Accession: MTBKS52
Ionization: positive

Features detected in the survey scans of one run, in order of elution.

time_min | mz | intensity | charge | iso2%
13.73 | 376.299 | 3.2e1 | - | -
13.73 | 101.075 | 2.5e1 | - | -
13.73 | 110.024 | 1.9e1 | - | -
13.73 | 113.971 | 1.6e1 | - | -
13.74 | 284.898 | 2.0e1 | - | -
13.74 | 100.016 | 1.8e1 | - | -
13.76 | 435.224 | 2.8e1 | - | -
13.76 | 115.965 | 2.5e1 | - | -
13.77 | 319.281 | 2.8e1 | - | -
13.77 | 546.340 | 2.2e1 | - | -
13.77 | 223.984 | 2.2e1 | - | -
13.78 | 140.997 | 3.9e1 | - | -
13.78 | 747.372 | 3.0e1 | - | -
13.78 | 182.965 | 3.0e1 | - | -
13.78 | 563.362 | 2.2e1 | - | -
13.78 | 101.072 | 2.1e1 | - | -
13.78 | 158.962 | 1.9e1 | - | -
13.79 | 184.981 | 5.9e1 | - | -
13.80 | 112.520 | 3.1e1 | - | -
13.81 | 491.131 | 3.0e1 | - | -
13.83 | 280.255 | 4.0e1 | - | -
13.83 | 337.256 | 5.9e1 | 1 | -
13.84 | 115.967 | 2.6e1 | - | -
13.86 | 145.959 | 2.2e1 | - | -
13.87 | 113.972 | 1.5e1 | - | -
13.88 | 341.249 | 1.6e1 | - | -
13.89 | 140.996 | 4.1e1 | - | -
13.91 | 112.518 | 3.1e1 | - | -
13.91 | 435.223 | 1.7e1 | - | -
13.94 | 143.961 | 5.9e1 | - | -
13.94 | 243.876 | 4.8e1 | - | -
13.94 | 117.965 | 1.6e1 | - | -
13.95 | 142.992 | 1.8e1 | - | -
13.96 | 100.513 | 6.8e1 | - | -
13.96 | 508.305 | 2.0e1 | - | -
13.97 | 145.957 | 3.0e1 | - | -
13.99 | 417.212 | 3.4e1 | - | -
13.99 | 615.355 | 2.3e1 | - | -
14.00 | 182.962 | 3.4e1 | - | -
14.00 | 550.352 | 3.7e1 | - | -
14.05 | 223.981 | 1.4e1 | - | -
14.05 | 184.984 | 6.4e1 | - | -
14.06 | 445.095 | 3.9e1 | - | -
14.07 | 571.427 | 1.6e1 | - | -
14.08 | 245.217 | 4.9e1 | - | -
14.08 | 485.085 | 4.9e1 | - | -
14.10 | 115.968 | 2.7e1 | - | -
14.10 | 457.192 | 1.9e1 | - | -
14.11 | 100.013 | 2.5e1 | - | -
14.11 | 110.019 | 1.4e1 | - | -
14.11 | 112.521 | 3.4e1 | - | -
14.11 | 397.352 | 2.7e1 | - | -
14.11 | 223.984 | 2.2e1 | - | -
14.14 | 101.076 | 2.7e1 | - | -
14.14 | 145.954 | 1.8e1 | - | -
14.15 | 610.320 | 5.5e1 | - | -
14.15 | 600.372 | 4.1e1 | - | -
14.15 | 491.134 | 2.6e1 | - | -
14.15 | 109.104 | 2.4e1 | - | -
14.16 | 269.065 | 1.9e1 | - | -
14.16 | 301.196 | 1.8e1 | - | -
14.16 | 616.355 | 3.1e1 | - | -
14.16 | 109.107 | 1.8e1 | - | -
14.17 | 100.513 | 6.3e1 | - | -
14.17 | 113.019 | 3.5e1 | - | -
14.18 | 182.960 | 3.6e1 | - | -
14.19 | 158.965 | 1.7e1 | - | -
14.21 | 815.321 | 6.5e1 | - | -
14.21 | 764.314 | 4.3e1 | - | -
14.21 | 143.958 | 4.2e1 | - | -
14.21 | 831.213 | 3.8e1 | - | -
14.22 | 767.324 | 7.7e1 | - | -
14.22 | 1095.065 | 6.5e1 | - | -
14.22 | 691.339 | 4.9e1 | - | -
14.22 | 1095.546 | 4.7e1 | - | -
14.22 | 769.314 | 4.3e1 | - | -
14.22 | 869.231 | 2.8e1 | - | -
14.22 | 806.320 | 5.7e1 | 1 | -
14.22 | 694.390 | 4.9e1 | - | -
14.22 | 738.359 | 4.5e1 | - | -
14.22 | 505.313 | 4.2e1 | - | -
14.22 | 186.975 | 2.7e1 | - | -
14.22 | 609.310 | 2.7e1 | - | -
14.22 | 701.286 | 2.4e1 | - | -
14.22 | 770.337 | 2.4e1 | - | -
14.22 | 587.290 | 2.2e1 | - | -
14.22 | 407.247 | 2.0e1 | - | -
14.23 | 143.962 | 5.4e1 | - | -
14.23 | 765.318 | 4.1e1 | - | -
14.23 | 868.235 | 2.2e1 | - | -
14.23 | 165.989 | 1.6e1 | - | -
14.23 | 269.074 | 1.6e1 | - | -
14.23 | 726.834 | 1.5e1 | - | -
14.27 | 768.317 | 5.0e1 | - | -
14.27 | 551.378 | 4.5e1 | - | -
14.27 | 374.283 | 2.9e1 | - | -
14.27 | 513.361 | 2.7e1 | - | -
14.28 | 352.299 | 7.4e1 | - | -
14.28 | 353.255 | 7.3e1 | - | -
14.28 | 386.176 | 3.4e1 | - | -
14.28 | 434.224 | 2.4e1 | - | -
14.28 | 849.211 | 1.7e1 | - | -
14.28 | 548.469 | 1.5e1 | - | -
14.29 | 336.244 | 3.4e1 | - | -
14.29 | 245.219 | 3.4e1 | - | -
14.29 | 561.780 | 1.4e1 | - | -
14.30 | 672.373 | 7.2e1 | - | -
14.30 | 573.344 | 7.0e1 | - | -
14.30 | 355.261 | 5.9e1 | - | -
14.30 | 583.372 | 5.7e1 | - | -
14.30 | 574.346 | 4.5e1 | - | -
14.31 | 581.348 | 6.3e1 | - | -
14.31 | 655.347 | 2.9e1 | - | -
14.31 | 417.219 | 2.4e1 | - | -
14.31 | 654.338 | 1.6e1 | - | -
14.33 | 143.962 | 5.8e1 | - | -
14.33 | 112.518 | 3.8e1 | - | -
14.34 | 140.996 | 4.3e1 | - | -
14.34 | 186.979 | 3.7e1 | - | -
14.37 | 284.898 | 2.4e1 | - | -
14.37 | 466.411 | 1.5e1 | - | -
14.39 | 145.953 | 3.0e1 | - | -
14.43 | 243.879 | 4.5e1 | - | -
14.43 | 639.087 | 3.0e1 | - | -
14.43 | 245.876 | 2.2e1 | - | -
14.44 | 510.464 | 1.7e1 | - | -
14.45 | 543.148 | 1.8e1 | - | -
14.46 | 186.977 | 3.3e1 | - | -
14.46 | 613.176 | 3.1e1 | - | -
14.46 | 284.909 | 2.3e1 | - | -
14.46 | 115.970 | 2.3e1 | - | -
14.46 | 165.988 | 1.9e1 | - | -
14.46 | 417.209 | 1.6e1 | - | -
14.47 | 110.025 | 1.6e1 | - | -
14.48 | 564.514 | 2.5e1 | - | -
14.49 | 540.158 | 5.4e1 | - | -
14.49 | 588.490 | 1.6e1 | - | -
14.49 | 352.300 | 5.4e1 | - | -
14.49 | 507.233 | 2.0e1 | - | -
14.49 | 636.591 | 1.4e1 | - | -
14.50 | 112.519 | 3.1e1 | - | -
14.50 | 291.599 | 2.7e1 | - | -
14.52 | 540.148 | 6.7e1 | - | -
14.52 | 685.070 | 3.0e1 | - | -
14.52 | 566.511 | 1.9e1 | - | -
14.52 | 607.128 | 1.6e1 | - | -
14.53 | 1022.363 | 2.9e1 | - | -
14.54 | 143.960 | 5.4e1 | - | -
14.54 | 140.994 | 3.7e1 | - | -
14.54 | 763.398 | 3.4e1 | - | -
14.54 | 640.068 | 1.9e1 | - | -
14.54 | 482.432 | 1.5e1 | - | -
14.54 | 536.152 | 2.5e1 | - | -
14.54 | 552.515 | 1.7e1 | - | -
14.55 | 483.241 | 7.9e1 | - | -
14.55 | 520.452 | 1.8e1 | - | -
14.56 | 290.597 | 5.3e1 | 2 | -
14.56 | 685.056 | 2.9e1 | - | -
14.56 | 269.086 | 2.0e1 | - | -
14.57 | 511.191 | 5.2e1 | 1 | -
14.57 | 537.150 | 3.4e1 | - | -
14.57 | 182.960 | 3.1e1 | - | -
14.57 | 641.070 | 2.6e1 | - | -
14.57 | 580.531 | 2.2e1 | - | -
14.57 | 1079.289 | 1.4e1 | - | -
14.58 | 502.191 | 3.6e1 | - | -
14.58 | 223.978 | 2.1e1 | - | -
14.58 | 142.989 | 1.8e1 | - | -
14.58 | 604.537 | 1.4e1 | - | -
14.59 | 271.082 | 7.2e1 | - | -
14.59 | 1021.368 | 6.7e1 | - | -
14.59 | 966.462 | 5.8e1 | - | -
14.59 | 639.076 | 4.2e1 | - | -
14.59 | 542.148 | 3.3e1 | - | -
14.60 | 685.072 | 3.5e1 | - | -
14.60 | 484.242 | 2.2e1 | - | -
14.60 | 304.969 | 2.1e1 | - | -
14.60 | 540.637 | 1.8e1 | - | -
14.60 | 618.551 | 1.8e1 | - | -
14.60 | 540.148 | 8.1e1 | - | -
14.60 | 143.964 | 5.7e1 | - | -
14.60 | 578.149 | 3.3e1 | - | -
14.60 | 1009.408 | 2.2e1 | - | -
14.60 | 522.454 | 1.6e1 | - | -
14.61 | 449.225 | 5.1e1 | - | -
14.61 | 433.210 | 2.3e1 | - | -
14.61 | 538.488 | 2.1e1 | - | -
14.61 | 582.547 | 1.9e1 | - | -
14.61 | 602.514 | 1.5e1 | - | -
14.61 | 503.179 | 1.5e1 | - | -
14.62 | 592.536 | 2.1e1 | - | -
14.62 | 552.506 | 1.9e1 | - | -
14.62 | 634.572 | 1.8e1 | - | -
14.63 | 352.294 | 3.3e1 | - | -
14.63 | 687.065 | 2.4e1 | - | -
14.63 | 110.021 | 1.5e1 | - | -
14.63 | 715.148 | 1.5e1 | - | -
14.64 | 245.870 | 2.0e1 | - | -
14.65 | 141.986 | 3.5e1 | - | -
14.65 | 782.199 | 1.9e1 | - | -
